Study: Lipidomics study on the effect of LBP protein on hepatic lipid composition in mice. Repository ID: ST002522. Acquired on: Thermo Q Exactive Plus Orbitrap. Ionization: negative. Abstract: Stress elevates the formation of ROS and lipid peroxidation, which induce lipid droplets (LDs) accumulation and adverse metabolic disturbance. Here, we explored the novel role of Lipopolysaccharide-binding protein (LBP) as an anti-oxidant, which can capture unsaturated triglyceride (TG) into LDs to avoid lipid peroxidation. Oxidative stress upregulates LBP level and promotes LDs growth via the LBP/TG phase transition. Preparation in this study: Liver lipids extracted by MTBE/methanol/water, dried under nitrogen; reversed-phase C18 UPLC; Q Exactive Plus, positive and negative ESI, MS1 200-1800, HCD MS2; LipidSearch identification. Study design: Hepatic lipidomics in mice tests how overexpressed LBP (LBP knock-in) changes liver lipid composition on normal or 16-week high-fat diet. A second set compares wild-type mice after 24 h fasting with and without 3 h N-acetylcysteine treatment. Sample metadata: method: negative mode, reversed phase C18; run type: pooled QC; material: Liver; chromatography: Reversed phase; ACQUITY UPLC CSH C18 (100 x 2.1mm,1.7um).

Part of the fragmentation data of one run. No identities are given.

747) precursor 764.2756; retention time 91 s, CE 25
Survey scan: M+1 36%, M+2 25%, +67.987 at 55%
552.3032 | 8; 425.0997 | 4; 327.2295 | 8; 159.1718 | 4; 128.9573 | 5; 112.9838 | 100

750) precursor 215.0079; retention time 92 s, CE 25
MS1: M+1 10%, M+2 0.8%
215.0078 | 100; 214.9582 | 1

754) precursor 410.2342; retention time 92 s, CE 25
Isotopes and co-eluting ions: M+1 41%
410.2344 | 100; 330.1686 | 1; 301.5457 | 2; 268.5344 | 1; 228.3415 | 3; 202.6747 | 1; 193.3289 | 1; 137.2431 | 1; 104.3011 | 2; 77.2671 | 1

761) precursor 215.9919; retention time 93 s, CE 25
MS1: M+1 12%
215.9917 | 100; 144.0072 | 2; 104.0337 | 1

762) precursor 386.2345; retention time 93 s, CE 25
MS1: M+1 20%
386.2345 | 100; 301.5324 | 1; 227.3213 | 2; 96.5567 | 1

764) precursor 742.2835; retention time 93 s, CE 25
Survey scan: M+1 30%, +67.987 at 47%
665.4416 | 3; 194.7967 | 3; 174.9542 | 100; 154.9298 | 3; 146.9594 | 23; 126.9022 | 2; 118.9646 | 4; 112.9838 | 13; 93.1155 | 2

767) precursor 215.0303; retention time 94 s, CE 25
215.1253 | 1; 215.0570 | 1; 215.0469 | 1; 215.0078 | 100; 214.9594 | 1

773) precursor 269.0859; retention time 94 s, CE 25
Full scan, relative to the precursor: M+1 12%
226.9229 | 4; 223.0169 | 3; 89.0226 | 100

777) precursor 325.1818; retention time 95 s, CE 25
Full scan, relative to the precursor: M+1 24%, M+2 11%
325.1817 | 100; 315.7512 | 1; 307.1888 | 1; 227.2751 | 1; 227.2526 | 1; 188.9470 | 1; 144.9579 | 1; 110.9248 | 1

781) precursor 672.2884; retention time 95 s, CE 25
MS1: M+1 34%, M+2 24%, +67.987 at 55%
591.0269 | 5; 528.3055 | 59; 396.2081 | 5; 328.8904 | 5; 303.2307 | 90; 296.8758 | 6; 242.0771 | 5; 214.0476 | 7; 128.9577 | 100; 115.8900 | 5; 104.9521 | 10

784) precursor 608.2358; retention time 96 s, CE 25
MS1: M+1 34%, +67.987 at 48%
562.2255 | 12; 524.2759 | 42; 491.1433 | 13; 471.3883 | 9; 447.1562 | 39; 375.2184 | 7; 327.2307 | 80; 283.2428 | 27; 279.9898 | 16; 237.9416 | 7; 226.9185 | 20; 196.0361 | 100; 164.9259 | 14; 140.0098 | 12; 89.0229 | 22; 78.9572 | 24

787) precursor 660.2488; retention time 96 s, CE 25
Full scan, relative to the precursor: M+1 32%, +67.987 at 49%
592.2519 | 7; 524.2748 | 90; 413.3452 | 4; 327.2303 | 100; 283.2411 | 31; 229.1927 | 4; 227.1216 | 7; 214.0466 | 6; 196.0357 | 9; 96.9581 | 10

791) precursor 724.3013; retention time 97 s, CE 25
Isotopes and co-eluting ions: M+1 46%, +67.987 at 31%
575.0848 | 2; 332.9323 | 3; 303.2327 | 2; 227.0312 | 7; 181.7788 | 2; 180.9714 | 8; 115.1374 | 3; 112.9838 | 100; 110.9741 | 3; 96.9582 | 5

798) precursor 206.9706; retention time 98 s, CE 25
206.9708 | 46; 162.9810 | 100; 118.9912 | 16

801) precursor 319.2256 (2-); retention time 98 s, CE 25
418.5479 | 4; 407.4409 | 4; 319.2256 | 100; 301.5308 | 5; 301.2149 | 27; 257.2241 | 19; 227.7189 | 8; 223.0199 | 4; 219.1372 | 5; 212.8329 | 4; 179.1057 | 28; 174.9546 | 5; 167.1054 | 9; 79.6821 | 4; 79.3416 | 3

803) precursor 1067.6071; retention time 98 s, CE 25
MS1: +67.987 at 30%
524.2748 | 67; 500.2719 | 30; 337.8219 | 6; 327.2303 | 100; 303.2308 | 84; 283.2387 | 30; 266.1840 | 7; 214.0467 | 9; 193.0415 | 5; 181.1613 | 6; 82.0144 | 6; 80.0051 | 6

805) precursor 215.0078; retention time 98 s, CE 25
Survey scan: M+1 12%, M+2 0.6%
215.1270 | 1; 215.0559 | 1; 215.0464 | 1; 215.0078 | 100; 214.9590 | 1

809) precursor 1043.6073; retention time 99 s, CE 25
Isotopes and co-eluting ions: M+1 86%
958.0522 | 3; 885.7220 | 3; 716.1632 | 3; 671.3669 | 3; 524.2744 | 35; 500.2748 | 49; 327.2307 | 44; 303.2306 | 100; 283.2412 | 16; 279.2298 | 3; 259.2408 | 5; 227.2777 | 7; 214.0462 | 6; 162.0463 | 2; 138.0038 | 3

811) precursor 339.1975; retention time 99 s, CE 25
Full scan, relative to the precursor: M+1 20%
339.1974 | 100; 168.1544 | 1; 114.9372 | 1; 97.1150 | 1; 86.0694 | 1

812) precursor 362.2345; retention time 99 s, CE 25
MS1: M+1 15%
362.2345 | 100; 174.9543 | 1

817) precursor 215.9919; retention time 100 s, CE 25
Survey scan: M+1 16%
215.9917 | 100; 144.0070 | 2

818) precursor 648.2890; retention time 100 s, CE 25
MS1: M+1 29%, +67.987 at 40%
537.1822 | 24; 504.3033 | 50; 492.2483 | 22; 466.7015 | 24; 279.2303 | 73; 255.7302 | 24; 152.9945 | 20; 128.9579 | 100

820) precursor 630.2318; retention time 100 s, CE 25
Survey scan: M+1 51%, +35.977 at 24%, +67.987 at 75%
628.2255 | 8; 604.7306 | 8; 584.2256 | 100; 491.2587 | 10; 475.9824 | 8; 423.1571 | 16; 297.9980 | 50; 196.0351 | 12; 148.9765 | 8; 139.9635 | 7

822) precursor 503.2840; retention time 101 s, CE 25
306.2404 | 89; 305.2369 | 67; 304.9138 | 8; 304.2343 | 100; 303.2306 | 24; 278.2184 | 17; 277.2160 | 10; 277.1190 | 16; 260.2437 | 11; 183.8564 | 5; 174.9539 | 7; 161.0434 | 10; 119.0338 | 7

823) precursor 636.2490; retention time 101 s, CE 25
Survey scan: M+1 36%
568.2535 | 15; 524.2733 | 7; 522.2446 | 5; 500.2746 | 77; 349.9608 | 5; 327.2292 | 14; 303.2308 | 100; 283.8660 | 3; 283.2398 | 3; 259.2424 | 4; 226.8356 | 12; 214.0466 | 7; 209.1649 | 3; 196.0361 | 16; 96.9583 | 4

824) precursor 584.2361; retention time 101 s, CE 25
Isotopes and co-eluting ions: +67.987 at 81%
538.2233 | 14; 500.2719 | 24; 467.1443 | 9; 423.1594 | 44; 387.1852 | 6; 303.2309 | 100; 297.9991 | 11; 279.9878 | 15; 231.2145 | 6; 223.9616 | 11; 196.0364 | 85; 176.9203 | 5; 168.0312 | 8; 164.9253 | 15; 140.0106 | 6; 134.1209 | 5; 110.9321 | 5; 78.9571 | 14

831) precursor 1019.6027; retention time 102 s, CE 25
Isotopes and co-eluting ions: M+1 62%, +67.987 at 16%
500.2749 | 54; 476.2741 | 4; 303.2305 | 100; 279.2307 | 12; 259.2411 | 5; 214.0457 | 4

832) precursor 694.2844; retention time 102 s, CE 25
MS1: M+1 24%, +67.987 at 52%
303.2318 | 3; 193.1352 | 2; 174.9542 | 100; 151.0238 | 2; 146.9594 | 23

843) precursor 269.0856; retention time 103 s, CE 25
251.1607 | 3; 225.2197 | 3; 223.0181 | 3; 119.0332 | 2; 89.0227 | 100

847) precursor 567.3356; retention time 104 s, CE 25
507.3142 | 80; 506.3117 | 19; 505.3093 | 14; 282.2399 | 33; 281.2381 | 57; 280.2343 | 100; 279.2303 | 35

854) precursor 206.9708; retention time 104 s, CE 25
206.9707 | 47; 162.9809 | 100; 118.9912 | 16

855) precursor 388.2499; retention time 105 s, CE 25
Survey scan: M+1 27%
388.2500 | 100; 227.0354 | 2; 120.0388 | 1; 97.0602 | 1

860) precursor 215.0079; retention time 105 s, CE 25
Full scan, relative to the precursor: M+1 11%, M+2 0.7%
215.0078 | 100; 214.9584 | 1

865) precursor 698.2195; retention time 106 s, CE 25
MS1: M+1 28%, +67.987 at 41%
652.2122 | 6; 584.2274 | 100; 538.2208 | 5; 433.1873 | 12; 423.1571 | 7; 365.9870 | 6; 325.9949 | 15; 304.9356 | 6; 300.8096 | 3; 297.9999 | 14; 279.9877 | 5; 236.9462 | 5; 196.0370 | 5; 174.9542 | 9; 125.9056 | 4; 103.9112 | 4

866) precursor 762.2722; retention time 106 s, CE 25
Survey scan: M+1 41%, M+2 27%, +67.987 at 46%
669.0199 | 4; 599.7453 | 4; 242.9412 | 14; 174.9542 | 100; 168.0227 | 5; 146.9596 | 7

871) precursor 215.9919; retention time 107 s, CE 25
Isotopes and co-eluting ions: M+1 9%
215.9918 | 100; 144.0071 | 2

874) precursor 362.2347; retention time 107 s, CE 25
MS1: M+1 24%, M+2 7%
362.2346 | 100; 350.9836 | 1; 342.7985 | 1; 228.9824 | 1; 174.9538 | 1; 118.9526 | 1; 94.9191 | 1

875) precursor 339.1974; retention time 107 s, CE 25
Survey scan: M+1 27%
339.1974 | 100; 328.1418 | 1; 323.9086 | 1; 233.2705 | 1; 186.9277 | 2; 168.0213 | 1; 158.9264 | 1; 116.9962 | 1; 110.9915 | 1; 110.9171 | 1

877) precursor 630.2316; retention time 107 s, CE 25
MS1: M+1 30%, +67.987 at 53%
584.2272 | 100; 538.2166 | 7; 529.9113 | 4; 467.1503 | 5; 423.1593 | 12; 297.9997 | 36; 279.9886 | 6; 253.0054 | 4; 247.9634 | 4; 223.9622 | 6; 196.0350 | 16; 164.9253 | 7; 126.9029 | 4; 75.9210 | 3

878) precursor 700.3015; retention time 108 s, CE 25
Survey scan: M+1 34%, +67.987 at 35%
586.2258 | 3; 512.4346 | 2; 504.3071 | 4; 482.3279 | 2; 260.2723 | 2; 227.2871 | 6; 220.7678 | 2; 180.9711 | 8; 112.9838 | 100; 96.9584 | 4
